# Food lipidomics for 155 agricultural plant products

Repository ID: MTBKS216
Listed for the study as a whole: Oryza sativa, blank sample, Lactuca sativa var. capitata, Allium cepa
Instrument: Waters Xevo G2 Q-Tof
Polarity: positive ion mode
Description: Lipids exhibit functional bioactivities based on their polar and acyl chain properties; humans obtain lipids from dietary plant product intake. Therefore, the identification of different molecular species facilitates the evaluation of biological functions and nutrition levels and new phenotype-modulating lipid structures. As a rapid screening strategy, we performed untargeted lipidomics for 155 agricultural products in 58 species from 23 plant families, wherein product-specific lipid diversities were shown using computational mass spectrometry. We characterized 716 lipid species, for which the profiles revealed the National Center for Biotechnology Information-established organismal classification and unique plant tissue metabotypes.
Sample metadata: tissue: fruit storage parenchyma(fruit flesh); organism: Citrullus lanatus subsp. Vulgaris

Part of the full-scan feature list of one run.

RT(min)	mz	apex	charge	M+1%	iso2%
5.64	183.147	6.5e2	-	-	-
5.64	868.705	4.4e2	-	-	-
5.64	952.759	3.7e2	-	-	-
5.64	664.583	2.9e2	-	-	-
5.66	128.109	7.5e2	-	-	-
5.66	652.649	4.8e2	-	-	-
5.66	610.468	4.7e2	-	-	-
5.66	873.675	4.6e2	-	-	-
5.66	207.161	3.9e2	-	-	-
5.66	716.530	3.0e2	-	-	-
5.67	670.629	4.4e2	-	-	-
5.67	690.528	3.1e2	-	-	-
5.67	626.566	2.9e2	-	-	-
5.68	842.686	7.5e2	-	-	-
5.68	199.171	6.1e2	-	-	-
5.68	536.437	5.1e2	-	-	-
5.68	785.590	4.8e2	-	-	-
5.69	761.583	7.1e2	1	54	-
5.69	875.609	5.2e2	1	63	-
5.69	217.101	4.6e2	-	-	-
5.69	928.733	2.9e2	-	-	-
5.69	569.439	5.3e2	-	-	-
5.70	596.488	5.0e2	-	-	-
5.70	815.740	3.4e2	-	-	-
5.71	761.601	9.2e2	-	-	-
5.71	790.621	5.2e2	-	-	-
5.72	740.694	6.8e2	-	-	-
5.72	883.723	4.2e2	-	-	-
5.72	916.570	3.5e2	-	-	-
5.72	142.125	3.1e2	-	-	-
5.72	555.453	7.2e2	-	-	-
5.72	615.497	6.6e2	-	-	-
5.72	704.608	6.4e2	1	68	-
5.72	1044.760	5.0e2	-	-	-
5.72	869.707	4.0e2	-	-	-
5.72	1045.785	3.2e2	1	36	-
5.72	690.498	3.1e2	-	-	-
5.72	874.641	3.0e2	-	-	-
5.73	896.722	8.7e2	-	-	-
5.73	671.546	6.2e2	-	-	-
5.73	995.783	3.5e2	-	-	-
5.73	190.959	9.1e2	-	-	-
5.73	704.622	7.3e2	-	-	-
5.74	595.487	9.5e2	-	-	-
5.74	158.154	5.8e2	-	-	-
5.74	759.571	4.5e2	-	-	-
5.74	858.714	3.4e2	-	-	-
5.74	883.731	2.9e2	-	-	-
5.74	149.024	8.5e2	-	-	-
5.74	789.583	6.6e2	-	-	-
5.74	629.493	4.2e2	-	-	-
5.74	924.740	3.0e2	-	-	-
5.74	761.585	9.2e2	-	-	-
5.74	758.555	8.1e2	-	-	-
5.74	555.443	4.4e2	-	-	-
5.74	858.679	4.0e2	-	-	-
5.74	861.675	4.0e2	-	-	-
5.75	611.465	3.7e2	-	-	-
5.75	450.360	3.2e2	-	-	-
5.75	787.598	9.9e2	-	-	-
5.75	671.539	6.8e2	1	61	-
5.75	606.564	5.6e2	-	-	-
5.75	667.390	4.9e2	-	-	-
5.75	669.404	4.6e2	-	-	-
5.76	171.151	6.5e2	-	-	-
5.76	139.123	4.2e2	-	-	-
5.76	783.565	3.5e2	-	-	-
5.76	149.931	1.1e3	-	-	-
5.76	710.672	6.6e2	-	-	-
5.76	867.668	5.8e2	-	-	-
5.76	207.160	5.2e2	-	-	-
5.76	592.541	3.0e2	-	-	-
5.77	931.799	6.5e2	-	-	-
5.77	932.785	5.2e2	-	-	-
5.77	338.338	4.4e2	-	-	-
5.77	167.039	3.7e2	-	-	-
5.77	800.622	3.4e2	-	-	-
5.77	561.499	8.2e2	-	-	-
5.77	598.468	5.8e2	-	-	-
5.77	615.508	5.0e2	-	-	-
5.77	392.290	3.3e2	-	-	-
5.77	170.153	3.2e2	-	-	-
5.77	844.706	3.2e2	-	-	-
5.78	580.420	5.8e2	-	-	-
5.78	129.104	4.2e2	-	-	-
5.78	568.422	4.1e2	-	-	-
5.78	858.695	3.5e2	-	-	-
5.78	912.720	3.5e2	-	-	-
5.78	183.151	7.6e2	-	-	-
5.78	884.684	7.0e2	-	-	-
5.78	867.685	3.7e2	-	-	-
5.78	884.723	1.0e3	-	-	-
5.78	817.640	9.1e2	-	-	-
5.78	785.582	8.2e2	-	-	-
5.78	848.627	7.8e2	-	-	-
5.78	1051.730	6.7e2	-	-	-
5.78	1004.777	5.3e2	-	-	-
5.78	856.726	4.1e2	-	-	-
5.78	845.699	4.0e2	-	-	-
5.78	1048.799	2.9e2	-	-	-
5.80	884.699	1.1e3	-	-	-
5.80	804.665	5.9e2	1	53	-
5.80	132.106	4.4e2	-	-	-
5.80	1048.780	4.0e2	-	-	-
5.80	979.760	3.1e2	-	-	-
5.80	782.574	7.5e2	-	-	-
5.80	171.145	5.9e2	-	-	-
5.80	857.683	4.8e2	-	-	-
5.80	569.430	3.9e2	-	-	-
5.80	830.703	3.8e2	-	-	-
5.80	860.659	3.8e2	-	-	-
5.80	618.555	3.2e2	-	-	-
5.80	856.691	9.4e2	-	-	-
5.80	1052.738	5.1e2	-	-	-
5.80	912.737	4.9e2	-	-	-
5.80	858.640	4.4e2	-	-	-
5.80	555.454	4.1e2	-	-	-
5.81	884.657	7.2e2	-	-	-
5.81	383.369	5.8e2	-	-	-
5.81	151.126	4.2e2	-	-	-
5.81	450.370	3.0e2	-	-	-
5.81	614.487	8.6e2	-	-	-
5.81	828.656	5.1e2	-	-	-
5.81	419.309	4.7e2	-	-	-
5.81	158.150	3.4e2	-	-	-
5.82	894.692	8.9e2	-	-	-
5.82	855.723	7.9e2	-	-	-
5.82	790.631	4.3e2	-	-	-
5.82	849.648	3.5e2	-	-	-
5.82	149.022	1.0e3	-	-	-
5.82	857.666	4.3e2	-	-	-
5.82	301.213	4.1e2	-	-	-
5.83	188.959	9.8e2	-	-	-
5.83	155.117	7.5e2	-	-	-
5.83	784.568	6.8e2	-	-	-
5.83	885.742	6.0e2	1	79	-
5.83	114.091	3.9e2	-	-	-
5.83	155.111	3.4e2	-	-	-
5.83	886.725	3.4e2	-	-	-
5.83	789.605	1.1e3	-	-	-
5.83	615.582	6.9e2	-	-	-
5.84	856.705	8.5e2	-	-	-
5.84	618.531	3.2e2	-	-	-
5.84	856.675	8.5e2	-	-	-
5.84	787.600	1.0e3	-	-	-
5.84	338.341	4.8e2	-	-	-
5.85	656.620	7.0e2	-	-	-
5.85	615.570	5.8e2	-	-	-
5.85	884.736	4.6e2	-	-	-
5.85	857.726	4.2e2	-	-	-
5.85	758.586	4.0e2	-	-	-
5.85	816.666	8.4e2	-	-	-
5.85	392.281	5.2e2	-	-	-
5.85	614.508	5.0e2	-	-	-
5.85	824.613	4.2e2	-	-	-
5.85	618.545	4.1e2	-	-	-
5.85	1021.791	3.1e2	-	-	-
5.86	761.581	7.9e2	-	-	-
5.86	954.763	4.8e2	-	-	-
5.86	619.537	4.3e2	-	-	-
5.86	199.170	4.1e2	-	-	-
5.86	874.646	3.7e2	-	-	-
5.86	167.036	3.4e2	-	-	-
5.86	555.456	3.0e2	-	-	-
5.86	149.025	6.8e2	-	-	-
5.86	142.123	5.5e2	-	-	-
5.86	139.126	4.3e2	-	-	-
5.86	886.655	3.9e2	-	-	-
5.86	871.648	3.5e2	-	-	-
5.86	597.483	3.2e2	-	-	-
5.87	1052.776	5.6e2	-	-	-
5.87	825.620	4.5e2	-	-	-
5.87	759.585	3.0e2	-	-	-
5.87	743.708	5.7e2	-	-	-
5.87	692.648	4.8e2	-	-	-
5.87	401.291	3.5e2	-	-	-
5.88	784.578	8.9e2	-	-	-
5.88	706.627	5.2e2	-	-	-
5.88	580.538	5.0e2	-	-	-
5.88	550.429	3.3e2	-	-	-
5.88	828.642	3.0e2	-	-	-
5.88	816.641	6.2e2	-	-	-
5.88	599.488	4.7e2	-	-	-
5.88	870.634	8.4e2	-	-	-
5.88	824.627	5.2e2	-	-	-
5.88	814.594	3.4e2	-	-	-
5.88	784.615	3.2e2	-	-	-
5.88	762.585	3.0e2	-	-	-
5.88	567.419	3.0e2	-	-	-
5.89	642.596	1.1e3	-	-	-
5.89	149.932	1.0e3	-	-	-
5.89	873.635	6.8e2	-	-	-
5.89	954.742	5.3e2	-	-	-
5.89	824.584	3.9e2	-	-	-
5.89	619.545	3.8e2	-	-	-
5.89	681.629	3.4e2	-	-	-
5.89	759.221	7.9e2	-	-	-
5.89	859.657	3.7e2	-	-	-
5.89	338.342	3.6e2	-	-	-
5.89	899.728	3.5e2	-	-	-
5.89	761.566	3.5e2	-	-	-
5.90	858.720	6.8e2	-	-	-
5.90	339.287	6.1e2	-	-	-
5.90	669.613	5.1e2	-	-	-
5.90	656.607	4.0e2	-	-	-
5.90	622.612	3.8e2	-	-	-
5.90	706.638	3.7e2	-	-	-
5.90	605.547	3.5e2	-	-	-
5.90	569.428	3.1e2	-	-	-
5.90	579.532	9.9e2	-	-	-
5.90	789.617	9.9e2	-	-	-
5.90	831.656	7.6e2	-	-	-
5.90	655.609	4.6e2	-	-	-
5.90	824.608	4.3e2	-	-	-
5.90	301.211	3.3e2	-	-	-
5.91	149.023	7.6e2	-	-	-
5.91	760.226	7.6e2	-	-	-
5.91	646.552	6.3e2	-	-	-
5.91	427.372	5.0e2	-	-	-
5.91	690.645	4.3e2	-	-	-
5.91	760.214	8.4e2	1	58	-
5.91	666.648	7.5e2	-	-	-
5.91	614.497	7.4e2	-	-	-
5.91	869.700	6.1e2	-	-	-
5.91	756.541	5.0e2	-	-	-
5.91	898.694	5.0e2	-	-	-
5.91	785.595	4.0e2	-	-	-
5.91	759.564	3.6e2	-	-	-
5.91	706.597	2.9e2	-	-	-
5.92	341.308	7.5e2	-	-	-
5.92	188.961	7.4e2	-	-	-
5.92	171.149	6.7e2	-	-	-
5.92	692.629	3.1e2	-	-	-
5.92	683.625	9.8e2	-	-	-
5.92	128.108	9.3e2	-	-	-
5.92	645.544	9.2e2	-	-	-
5.92	883.692	4.1e2	-	-	-
5.92	688.483	3.4e2	-	-	-
5.92	606.530	2.9e2	-	-	-
5.92	147.933	1.0e3	-	-	-
5.92	183.152	6.9e2	-	-	-
5.92	782.580	5.2e2	-	-	-
5.92	681.616	4.2e2	-	-	-
5.92	570.439	3.5e2	-	-	-
5.93	868.679	1.0e3	-	-	-
5.93	761.594	9.8e2	-	-	-
5.93	882.678	9.0e2	-	-	-
5.93	870.711	8.4e2	-	-	-
5.93	873.636	7.3e2	-	-	-
5.93	874.644	7.1e2	-	-	-
5.93	151.123	5.8e2	-	-	-
5.93	710.618	5.3e2	-	-	-
5.93	156.140	4.4e2	-	-	-
5.93	125.108	4.2e2	-	-	-
5.93	550.408	2.9e2	-	-	-
5.94	1047.773	5.9e2	-	-	-
5.94	885.750	5.6e2	-	-	-
5.94	555.454	3.3e2	-	-	-
5.95	927.715	7.1e2	-	-	-
5.95	872.705	3.6e2	-	-	-
5.95	714.522	3.3e2	-	-	-
5.95	845.706	3.1e2	-	-	-
5.96	790.624	5.0e2	-	-	-
5.96	1047.816	4.6e2	-	-	-
5.96	878.628	4.3e2	-	-	-
5.96	947.569	3.6e2	-	-	-
5.97	682.645	7.4e2	-	-	-
5.97	425.289	4.8e2	-	-	-
5.97	877.649	4.3e2	-	-	-
5.98	844.686	9.3e2	1	29	-
5.98	980.766	9.2e2	1	72	-
5.98	926.743	6.9e2	-	-	-
5.98	871.714	5.6e2	-	-	-
5.98	610.466	5.5e2	-	-	-
5.98	301.216	5.1e2	-	-	-
5.98	535.432	5.1e2	-	-	-
5.98	137.106	4.9e2	-	-	-
5.98	869.674	4.1e2	-	-	-
5.98	273.260	3.1e2	-	-	-
5.99	596.498	9.7e2	1	44	-
5.99	171.153	7.5e2	-	-	-
5.99	568.517	7.2e2	-	-	-
5.99	997.789	6.3e2	1	61	-
5.99	789.627	6.1e2	-	-	-
5.99	1048.776	5.1e2	-	-	-
5.99	913.723	3.9e2	-	-	-
5.99	884.735	8.6e2	1	35	-
5.99	873.620	7.9e2	-	-	-
5.99	155.118	6.8e2	-	-	-
5.99	296.259	5.0e2	-	-	-
5.99	397.384	4.6e2	-	-	-
6.00	874.642	8.1e2	-	-	-
6.00	149.935	5.4e2	-	-	-
6.00	870.644	5.3e2	-	-	-
6.00	877.627	4.0e2	-	-	-
6.02	847.699	3.4e2	-	-	-
6.02	756.558	2.9e2	-	-	-
6.03	860.738	1.1e3	1	58	-
6.03	840.649	9.5e2	-	-	-
6.03	1072.810	3.7e2	-	-	-
6.04	787.623	8.3e2	-	-	-
6.04	401.285	6.0e2	-	-	-
6.04	888.727	5.5e2	1	53	-
6.04	199.170	4.2e2	-	-	-
6.04	209.083	3.2e2	-	-	-
6.06	698.253	9.8e2	1	65	-
6.06	851.642	6.2e2	-	-	-
6.06	1048.813	4.9e2	-	-	-
6.06	207.162	3.7e2	-	-	-
6.06	759.566	3.5e2	-	-	-
6.07	851.613	9.8e2	-	-	-
6.07	595.481	8.3e2	-	-	-
6.07	151.124	6.6e2	-	-	-
6.07	836.643	5.6e2	-	-	-
6.07	1006.779	5.1e2	-	-	-
6.07	873.741	4.9e2	-	-	-
6.07	886.707	4.3e2	-	-	-
6.07	169.122	3.3e2	-	-	-
6.08	760.604	7.2e2	-	-	-
6.08	835.648	5.3e2	-	-	-
6.08	569.421	3.3e2	-	-	-
6.08	785.572	3.3e2	-	-	-
6.08	279.158	3.3e2	-	-	-
6.09	859.743	4.8e2	-	-	-
6.09	700.248	3.1e2	-	-	-
6.09	784.585	6.7e2	-	-	-
6.09	887.746	6.1e2	-	-	-
6.09	155.115	5.2e2	-	-	-
6.09	114.092	4.9e2	-	-	-
6.09	596.489	4.7e2	-	-	-
6.09	167.036	3.6e2	-	-	-
6.09	227.207	3.3e2	-	-	-
6.11	782.566	7.9e2	-	-	-
6.11	580.427	4.4e2	-	-	-
6.11	170.126	9.2e2	-	-	-
6.11	183.148	8.9e2	-	-	-
6.11	872.728	6.9e2	-	-	-
6.11	819.670	6.7e2	-	-	-
6.11	129.101	4.7e2	-	-	-
6.11	900.732	4.4e2	-	-	-
6.12	427.380	4.9e2	-	-	-
6.12	865.624	4.3e2	-	-	-
6.12	550.417	3.1e2	-	-	-
6.13	670.651	5.7e2	-	-	-
6.13	914.736	4.0e2	-	-	-
6.13	614.497	3.0e2	-	-	-
6.14	822.615	1.1e3	1	59	-
6.14	787.611	9.1e2	-	-	-
6.14	383.368	6.7e2	-	-	-
6.14	887.758	4.7e2	-	-	-
6.14	874.568	4.6e2	-	-	-
6.14	689.484	3.0e2	-	-	-
6.14	427.299	3.0e2	-	-	-
6.15	821.684	6.1e2	-	-	-
6.15	158.151	3.4e2	-	-	-
6.16	816.672	1.0e3	-	-	-
6.16	820.705	6.5e2	-	-	-
6.16	821.702	6.0e2	1	54	-
6.16	888.739	5.2e2	-	-	-
6.16	756.531	3.7e2	-	-	-
6.17	147.929	9.0e2	-	-	-
6.17	758.562	4.2e2	-	-	-
6.17	887.705	3.7e2	-	-	-
6.17	641.501	2.9e2	-	-	-
6.18	760.580	1.1e3	-	-	-
6.18	973.786	5.3e2	-	-	-
6.18	569.442	4.2e2	-	-	-
6.18	818.633	3.9e2	-	-	-
6.19	788.590	8.1e2	-	-	-
6.19	1028.774	7.5e2	-	-	-
6.19	535.437	5.4e2	-	-	-
6.19	786.620	5.3e2	-	-	-
6.19	906.740	4.2e2	-	-	-
6.20	338.340	8.7e2	-	-	-
6.20	1027.741	6.5e2	-	-	-
6.20	889.718	3.6e2	-	-	-
6.21	1049.826	9.5e2	-	-	-
6.21	902.727	7.4e2	-	-	-
6.21	680.654	6.0e2	-	-	-
6.21	853.627	5.9e2	-	-	-
6.21	886.709	3.5e2	-	-	-
6.22	690.509	3.6e2	-	-	-
6.23	848.723	6.3e2	-	-	-
6.23	948.761	3.8e2	-	-	-
6.23	903.761	3.1e2	-	-	-
6.24	854.672	8.8e2	-	-	-
6.24	871.709	8.6e2	-	-	-
6.24	199.173	4.6e2	-	-	-
6.24	756.545	4.2e2	-	-	-
6.24	784.556	4.2e2	-	-	-
6.24	555.440	3.9e2	-	-	-
6.24	149.030	3.8e2	-	-	-
6.24	279.153	3.5e2	-	-	-
6.25	885.672	9.6e2	-	-	-
6.25	188.955	6.0e2	-	-	-
6.25	789.623	5.1e2	-	-	-
6.26	844.669	9.0e2	-	-	-
6.26	875.671	5.6e2	-	-	-
6.26	911.759	3.6e2	-	-	-
6.27	870.714	8.5e2	-	-	-
